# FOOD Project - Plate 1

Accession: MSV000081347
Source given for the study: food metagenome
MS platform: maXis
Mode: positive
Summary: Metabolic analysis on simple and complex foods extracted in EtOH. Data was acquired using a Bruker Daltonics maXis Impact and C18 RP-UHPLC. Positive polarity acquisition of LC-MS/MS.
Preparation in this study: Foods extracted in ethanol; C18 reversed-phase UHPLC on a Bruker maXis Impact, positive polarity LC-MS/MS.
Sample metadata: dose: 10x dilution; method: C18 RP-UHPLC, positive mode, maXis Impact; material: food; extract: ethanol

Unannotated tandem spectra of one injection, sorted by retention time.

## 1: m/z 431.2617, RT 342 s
431.2606 <46>; 151.0746 <5>; 134.0677 <10>; 133.0648 <100>

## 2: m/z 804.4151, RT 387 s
804.4155 <9>; 768.3939 <10>; 606.3427 <12>; 588.3290 <23>; 559.3212 <41>; 558.3198 <98>; 540.3076 <16>; 480.3068 <9>; 340.2939 <20>; 339.2902 <100>; 199.1672 <14>; 152.0704 <27>; 140.0713 <13>; 122.0574 <8>

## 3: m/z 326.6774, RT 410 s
321.2094 <10>; 228.9788 <24>; 216.9800 <13>; 210.9679 <21>; 190.9643 <11>; 184.0732 <100>; 180.9627 <10>; 167.0440 <14>; 149.0106 <10>; 136.9307 <12>; 131.0020 <25>; 112.9893 <10>; 104.1069 <22>; 86.0979 <11>

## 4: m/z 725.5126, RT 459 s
723.4781 <8>; 722.4747 <14>; 601.5124 <9>; 600.5061 <46>; 599.5051 <100>; 597.4858 <12>; 596.4778 <22>; 339.2903 <11>; 335.2620 <9>; 261.2209 <6>; 184.0735 <11>; 183.0399 <18>; 148.9967 <17>; 135.1180 <10>

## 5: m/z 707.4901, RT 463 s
707.4921 <100>; 317.1790 <3>; 184.0734 <4>

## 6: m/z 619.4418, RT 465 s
619.4397 <100>; 558.0165 <23>; 541.0118 <4>; 540.0067 <70>; 477.9904 <25>; 475.9923 <18>; 457.9804 <4>; 455.9882 <14>; 415.9748 <9>; 413.9789 <11>; 395.9629 <5>; 393.9700 <13>; 351.9576 <4>; 331.9536 <4>

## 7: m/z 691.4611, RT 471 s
691.4625 <100>; 595.4745 <7>; 574.4891 <4>; 573.4866 <4>; 261.2190 <5>; 184.0728 <9>

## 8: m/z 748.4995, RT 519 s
748.4992 <31>; 746.4771 <15>; 745.4777 <24>; 626.5192 <10>; 625.5199 <29>; 623.5038 <11>; 622.4937 <21>; 621.4863 <75>; 600.5038 <10>; 599.5083 <31>; 575.5024 <18>; 465.2376 <16>; 167.0073 <13>; 148.9979 <100>

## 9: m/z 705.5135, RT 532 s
705.5122 <100>; 576.5045 <11>; 561.4880 <5>

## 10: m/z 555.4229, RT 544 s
555.4255 <100>; 555.2203 <3>

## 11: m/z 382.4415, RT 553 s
382.4413 <100>; 92.0518 <4>

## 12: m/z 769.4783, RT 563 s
769.4772 <100>; 767.4575 <15>; 766.4522 <10>; 647.5089 <18>; 626.5239 <11>; 625.5236 <40>; 491.2488 <6>; 488.2275 <8>; 465.2365 <7>; 328.2376 <5>; 323.1944 <5>; 195.0010 <25>; 184.0738 <5>; 148.9971 <16>

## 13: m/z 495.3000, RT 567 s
495.5723 <27>; 495.3011 <100>; 494.5672 <74>

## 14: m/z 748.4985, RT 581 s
748.4971 <38>; 746.4701 <7>; 745.4712 <23>; 626.5225 <6>; 625.5170 <18>; 623.5005 <9>; 622.4890 <21>; 621.4855 <60>; 619.4692 <7>; 600.5054 <12>; 599.5031 <26>; 469.2711 <5>; 465.2365 <8>; 148.9974 <100>

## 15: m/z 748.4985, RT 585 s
748.5020 <43>; 746.4828 <8>; 745.4734 <22>; 626.5253 <8>; 625.5192 <21>; 623.4987 <8>; 622.4911 <26>; 621.4875 <68>; 619.4656 <8>; 600.5053 <9>; 599.5023 <30>; 465.2424 <10>; 167.0076 <6>; 148.9981 <100>

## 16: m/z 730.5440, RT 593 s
609.4800 <20>; 601.5150 <11>; 589.5115 <7>; 588.5079 <43>; 587.5036 <100>; 465.2343 <8>; 261.2152 <4>; 243.2111 <4>; 148.9974 <31>; 137.1313 <4>; 109.1002 <7>; 107.0873 <5>; 95.0864 <5>; 81.0716 <7>

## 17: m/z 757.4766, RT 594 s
757.4772 <100>; 629.5189 <4>; 613.5224 <5>; 573.4838 <12>; 487.2224 <8>; 465.2427 <6>; 336.1524 <5>; 335.1500 <9>; 317.2502 <4>; 315.2284 <6>; 279.0915 <6>; 225.0418 <7>; 184.0760 <5>; 170.9786 <4>

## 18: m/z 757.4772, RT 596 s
757.4768 <100>; 613.5132 <7>; 573.4865 <12>; 487.2220 <12>; 479.2458 <7>; 465.2415 <8>; 335.1500 <19>; 323.1942 <7>; 317.2474 <5>; 315.2285 <7>; 243.0523 <7>; 189.0043 <7>; 184.0724 <7>; 170.9772 <10>

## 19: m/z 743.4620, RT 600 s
743.4627 <100>; 621.4846 <16>; 617.4549 <9>; 600.5040 <18>; 599.5062 <36>; 597.4876 <4>; 487.2221 <10>; 466.2411 <4>; 465.2343 <15>; 323.1930 <8>; 301.2135 <8>; 170.9782 <6>; 148.9966 <35>; 95.0853 <4>

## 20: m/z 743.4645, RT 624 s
743.4613 <100>; 741.4662 <6>; 621.4806 <15>; 620.4731 <11>; 619.4699 <38>; 600.5020 <6>; 599.5021 <20>; 598.4924 <21>; 597.4897 <30>; 467.2553 <5>; 466.2429 <5>; 465.2399 <16>; 301.2159 <8>; 148.9980 <51>

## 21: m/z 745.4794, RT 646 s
745.4745 <100>; 743.4567 <35>; 620.4713 <7>; 619.4676 <15>; 599.4957 <6>; 597.4875 <8>; 489.2375 <10>; 487.2220 <7>; 467.2568 <11>; 465.2360 <12>; 443.2548 <6>; 301.2145 <9>; 170.9804 <6>; 148.9969 <24>

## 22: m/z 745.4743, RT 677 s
745.4760 <100>; 743.4598 <16>; 620.4816 <3>; 619.4718 <4>; 601.5126 <3>; 490.2418 <6>; 489.2301 <11>; 467.2567 <9>; 465.2394 <5>; 443.2582 <6>; 325.2090 <4>; 301.2124 <12>; 170.9790 <4>; 148.9983 <13>

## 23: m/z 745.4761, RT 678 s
745.4760 <100>; 743.4612 <24>; 601.5173 <4>; 489.2380 <10>; 467.2552 <9>; 465.2375 <7>; 443.2534 <7>; 325.2120 <6>; 301.2141 <8>; 170.9794 <7>; 148.9974 <14>

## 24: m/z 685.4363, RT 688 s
685.4364 <100>

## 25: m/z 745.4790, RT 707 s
745.4774 <100>; 743.4611 <15>; 623.5103 <3>; 619.4653 <3>; 601.5177 <6>; 489.2347 <6>; 467.2498 <10>; 465.2367 <4>; 443.2574 <6>; 325.2121 <5>; 301.2130 <8>; 170.9800 <3>; 148.9955 <5>

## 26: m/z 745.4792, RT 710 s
745.4767 <100>; 743.4563 <18>; 601.5214 <6>; 490.2380 <4>; 489.2363 <7>; 467.2619 <6>; 325.2135 <5>; 301.2128 <7>; 170.9798 <3>; 148.9977 <9>

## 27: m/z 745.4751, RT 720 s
745.4771 <100>; 743.4631 <19>; 623.4983 <4>; 619.4786 <3>; 601.5186 <5>; 490.2369 <4>; 489.2362 <12>; 467.2542 <12>; 465.2363 <8>; 443.2519 <7>; 325.2127 <6>; 301.2148 <7>; 170.9779 <7>; 148.9973 <10>

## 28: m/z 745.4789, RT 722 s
745.4763 <100>; 743.4623 <13>; 623.5006 <5>; 621.4841 <2>; 601.5238 <5>; 490.2440 <2>; 489.2327 <7>; 467.2504 <10>; 465.2357 <13>; 325.2101 <7>; 301.2087 <10>; 170.9786 <8>; 167.0069 <2>; 148.9957 <8>

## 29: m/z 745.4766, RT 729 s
745.4763 <100>; 743.4607 <16>; 623.5021 <7>; 602.5162 <4>; 601.5187 <11>; 599.5001 <3>; 489.2365 <8>; 467.2521 <8>; 465.2380 <6>; 443.2519 <3>; 325.2105 <4>; 301.2112 <9>; 170.9770 <4>; 148.9972 <15>

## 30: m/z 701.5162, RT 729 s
576.5075 <39>; 575.5037 <87>; 574.4890 <7>; 573.4877 <14>; 430.9175 <10>; 362.9279 <20>; 337.2744 <8>; 313.2726 <10>; 263.2357 <8>; 239.2350 <6>; 226.9512 <100>; 183.0387 <15>; 158.9655 <14>; 90.9782 <10>

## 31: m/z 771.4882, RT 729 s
771.4932 <100>; 769.4785 <20>; 768.4642 <6>; 491.2524 <6>; 489.2402 <7>; 469.2747 <7>; 430.9114 <12>; 362.9276 <16>; 327.2265 <10>; 294.9399 <10>; 226.9510 <79>; 170.9785 <8>; 158.9635 <10>; 148.9977 <5>
